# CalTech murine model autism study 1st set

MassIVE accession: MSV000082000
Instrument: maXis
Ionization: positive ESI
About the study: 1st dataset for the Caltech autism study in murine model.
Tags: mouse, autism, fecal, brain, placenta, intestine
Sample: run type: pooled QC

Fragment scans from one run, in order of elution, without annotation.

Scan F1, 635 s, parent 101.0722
98.0041:17 101.0719:100

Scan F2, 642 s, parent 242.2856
80.9469:10 114.9561:10 133.9727:11 134.0749:12 218.9851:11 226.1101:10 242.2861:100

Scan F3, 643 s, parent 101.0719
98.0093:13 101.0716:100

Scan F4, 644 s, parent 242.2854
115.9676:6 143.9680:4 199.9677:4 202.1012:5 210.8815:4 214.9853:7 242.2874:100

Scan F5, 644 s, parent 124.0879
83.0601:3 84.0583:3 90.0877:3 124.0888:100

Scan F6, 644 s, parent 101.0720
75.9348:5 89.0027:5 97.0090:5 98.0090:14 101.0718:100

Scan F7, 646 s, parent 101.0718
89.0028:6 98.0076:8 98.9961:6 101.0716:100

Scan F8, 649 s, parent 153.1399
126.0622:7 153.1393:100

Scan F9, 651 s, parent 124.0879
83.0619:3 124.0882:100

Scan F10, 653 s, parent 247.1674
107.0607:6 107.9673:4 117.0719:4 124.0877:100 135.9745:8 154.9833:6 163.9071:4 179.9908:4 189.1106:5 191.9718:4 200.8752:7 201.1452:5 230.8886:4 247.1699:52

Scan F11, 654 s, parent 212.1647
82.9458:10 86.1014:17 110.0552:10 130.0910:80 131.0961:10 169.1209:9 170.1919:9 171.0872:9 212.1678:100

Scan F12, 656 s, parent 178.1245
118.0665:8 118.9562:3 119.0505:16 153.9380:11 178.1230:100

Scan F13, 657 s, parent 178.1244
117.9793:14 119.0501:18 124.0991:14 130.9190:5 153.9412:14 178.1236:100

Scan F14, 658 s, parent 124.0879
83.0642:2 84.9465:2 124.0881:100

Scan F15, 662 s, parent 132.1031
86.0982:100 88.0057:9 97.0131:10 111.0209:13 112.0194:17 120.0309:22 121.0236:10 121.9646:17 132.1022:79

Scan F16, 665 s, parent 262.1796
124.0913:10 160.0903:9 176.0054:10 178.1264:8 179.1103:8 189.1259:9 212.9909:11 219.9945:12 238.0047:9 245.8895:8 262.1823:100

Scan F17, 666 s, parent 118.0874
76.9339:9 94.9436:5 118.0882:100

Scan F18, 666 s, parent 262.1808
98.0508:11 131.9739:11 134.9785:8 138.1047:14 142.0792:11 161.0951:30 173.0632:10 180.8764:10 198.1869:6 206.1172:13 218.0081:12 219.9271:9 228.8989:13 231.1524:18 238.0053:11 251.9154:17 262.1828:100

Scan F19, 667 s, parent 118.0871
76.9328:7 118.0865:100

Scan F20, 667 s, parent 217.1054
102.0539:13 104.9778:12 133.9294:12 135.9278:10 161.9675:9 176.0540:5 217.1038:100

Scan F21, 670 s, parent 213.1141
75.9831:12 130.0880:79 154.1598:4 170.1888:8 213.1131:100

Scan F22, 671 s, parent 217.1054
80.9484:21 122.0866:8 151.9403:42 159.0669:11 170.1187:12 172.9664:5 217.1083:100

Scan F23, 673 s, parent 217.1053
75.9363:5 80.9482:5 133.9306:7 158.0864:11 174.9532:6 176.9522:7 217.1080:100

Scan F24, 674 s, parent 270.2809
133.9775:7 135.0035:10 155.0718:10 158.0147:9 184.8938:6 186.2154:3 226.2553:11 231.1230:6 270.2812:100

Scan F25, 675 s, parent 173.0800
130.0606:9 173.0809:100

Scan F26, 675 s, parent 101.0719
89.0028:6 98.0086:11 101.0725:100

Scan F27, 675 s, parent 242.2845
88.9435:10 137.0885:11 161.9718:9 178.9648:5 180.0730:10 210.8857:5 228.0898:10 228.8967:12 242.2872:100

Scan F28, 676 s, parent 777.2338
167.0603:15 223.0679:37 224.0649:16 225.0452:24 285.0123:33 297.0865:22 299.0606:58 355.0703:61 356.0717:13 357.0718:17 359.0286:31 360.0330:23 371.1027:100 372.1014:38 373.0967:19 429.0904:38 445.1183:20 446.1303:16 447.1200:14 504.1145:15 519.1477:17 777.2297:18

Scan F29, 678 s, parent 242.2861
80.9511:5 143.9974:6 185.8974:6 192.8770:6 211.8828:5 220.8763:5 223.1352:5 228.8894:9 239.8823:6 242.2851:100

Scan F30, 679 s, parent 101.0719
89.0542:4 89.0872:4 92.0070:5 98.0108:6 101.0723:100

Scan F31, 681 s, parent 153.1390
125.1000:5 135.9345:6 153.1405:100

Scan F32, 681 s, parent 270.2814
151.1103:8 162.9058:9 163.1059:9 189.1138:6 227.2675:10 268.2655:11 270.2784:100

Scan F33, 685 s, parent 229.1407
80.9496:9 108.0401:11 117.0423:9 118.9672:13 128.8904:5 145.9574:9 148.0898:10 162.1024:8 167.0618:9 184.8937:9 186.9855:6 188.9084:8 211.1283:7 229.1414:100

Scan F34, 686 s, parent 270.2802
80.9495:9 85.0988:10 87.0186:12 129.0683:8 137.0952:18 148.0847:7 184.8913:14 227.2583:5 228.1566:14 241.1045:8 267.2690:10 270.2825:100

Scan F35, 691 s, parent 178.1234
96.0818:8 119.0493:10 153.9401:11 155.9342:7 161.1108:7 178.1260:100

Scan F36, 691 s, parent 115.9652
115.0917:15 115.9645:100 116.0717:14 116.1068:6

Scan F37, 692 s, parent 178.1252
119.0481:20 134.1004:6 135.9298:10 136.0864:6 137.0285:7 137.0841:9 169.8775:3 178.1235:100

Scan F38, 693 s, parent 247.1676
80.9484:25 83.0613:9 92.9803:3 107.9723:13 124.0538:11 124.0880:100 125.0845:11 133.9733:8 137.9672:5 167.8546:6 187.0035:8 189.0553:9 213.0047:5 224.9830:4 230.1552:6 247.1692:57

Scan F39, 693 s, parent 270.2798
112.0814:9 129.0662:8 137.0388:9 216.2604:10 254.2555:6 268.2596:6 270.2809:100

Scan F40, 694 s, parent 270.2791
104.0702:5 135.0060:3 137.1347:3 147.1141:6 148.0883:7 209.0100:4 215.0707:3 217.1916:4 219.0667:5 227.2594:3 240.2411:5 268.2676:3 270.2806:100

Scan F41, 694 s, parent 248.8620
80.9488:26 124.0878:100 125.0813:9 147.9791:3 181.1222:4 189.1043:5 191.0663:7 203.0739:5 204.0021:10 205.0817:5 206.1484:7 247.1664:41

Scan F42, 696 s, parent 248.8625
80.9483:12 124.0413:8 124.0881:100 125.0895:8 130.0884:8 148.0866:10 152.0592:7 166.1199:6 189.1139:4 190.0127:4 190.9743:10 217.0596:9 247.1370:9 247.1676:37 247.2346:6

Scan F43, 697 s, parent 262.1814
124.0903:5 135.0793:5 165.9260:4 184.8892:4 214.1687:4 221.1706:4 231.8584:4 243.8836:3 245.1618:5 262.1821:100

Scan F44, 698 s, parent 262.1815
80.9475:9 114.0847:11 131.0850:9 158.9919:7 161.1008:7 165.0730:8 189.0896:8 203.0264:6 203.0869:6 212.8847:7 220.1659:7 220.8616:6 220.9097:11 228.8921:8 235.1783:6 237.9120:9 246.1485:6 262.1851:100

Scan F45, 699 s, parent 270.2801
82.9446:6 123.1168:5 210.2301:7 212.8248:8 231.1150:7 245.9693:7 268.2806:9 270.2810:100

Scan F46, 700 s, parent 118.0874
116.0229:8 118.0852:100

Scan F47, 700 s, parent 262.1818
80.9500:11 116.0534:5 116.9725:5 129.0681:6 132.9891:6 138.9093:7 161.0951:9 162.0641:5 162.1006:7 174.0151:4 183.0882:4 189.0907:3 202.1342:4 205.1703:5 220.1740:4 222.8609:4 233.8905:5 245.1505:3 256.8924:6 260.1606:3 262.1819:100

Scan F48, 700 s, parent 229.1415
80.9512:5 137.0998:11 142.9954:6 144.9888:9 145.9577:7 200.9736:8 229.1432:100

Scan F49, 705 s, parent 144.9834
85.9394:4 102.0667:3 104.0471:9 117.9790:8 120.9974:5 121.9672:100 126.9639:3 131.9614:11 144.9831:54

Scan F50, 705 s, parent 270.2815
82.9458:8 83.0850:11 85.1037:17 97.1036:11 109.1028:10 159.9878:8 189.1133:12 215.0397:9 225.1055:12 231.1416:11 234.1183:7 243.1778:14 252.1360:7 270.2824:100

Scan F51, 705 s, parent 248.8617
80.9483:32 104.0159:7 107.9647:17 124.0868:100 125.0897:18 125.8537:5 126.0990:8 138.0860:14 139.9863:9 148.0900:9 206.1393:14 208.9140:12 247.1292:9 247.1684:38

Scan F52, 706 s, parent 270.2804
83.0834:3 98.9169:6 117.9595:4 191.0073:9 197.0802:6 198.1098:5 209.0824:13 226.2575:9 229.0022:7 233.0799:9 245.9573:10 268.2585:15 270.2832:100

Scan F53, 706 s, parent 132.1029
86.0974:100 106.0132:10 112.0209:10 115.9647:11 120.0287:15 121.9685:21 132.1042:70

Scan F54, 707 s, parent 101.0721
89.0012:14 99.1011:4 101.0718:100

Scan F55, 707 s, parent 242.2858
114.9574:5 133.9749:8 182.8931:4 184.8885:15 199.2232:6 215.8963:6 242.2858:100

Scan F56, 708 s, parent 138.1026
80.9460:9 116.9727:5 138.1022:100

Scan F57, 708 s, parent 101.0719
89.0029:4 98.0050:1 101.0722:100

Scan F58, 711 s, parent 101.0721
89.0990:3 91.0015:2 98.0074:10 101.0717:100

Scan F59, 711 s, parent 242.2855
80.9464:7 82.9420:6 90.9792:9 96.0792:6 99.1195:5 159.9638:5 179.0874:6 182.2030:7 199.2195:12 233.9028:9 242.2864:100

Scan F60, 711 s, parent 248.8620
80.9493:26 82.9451:6 109.0666:6 124.0868:100 125.0921:17 148.0879:15 159.1171:7 189.1106:6 247.1699:35

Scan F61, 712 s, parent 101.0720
100.0754:10 100.1122:5 100.5102:7 101.0717:100

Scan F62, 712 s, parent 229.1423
92.9499:9 161.0227:7 163.9659:10 169.0808:9 176.0800:6 187.0968:10 211.1269:16 229.1402:100

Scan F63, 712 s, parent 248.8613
80.9497:33 107.9716:15 124.0894:100 125.0889:20 144.9790:8 148.0842:6 163.0125:8 168.0551:12 191.0996:9 234.1212:8 239.1457:7 247.1669:24 247.1965:9
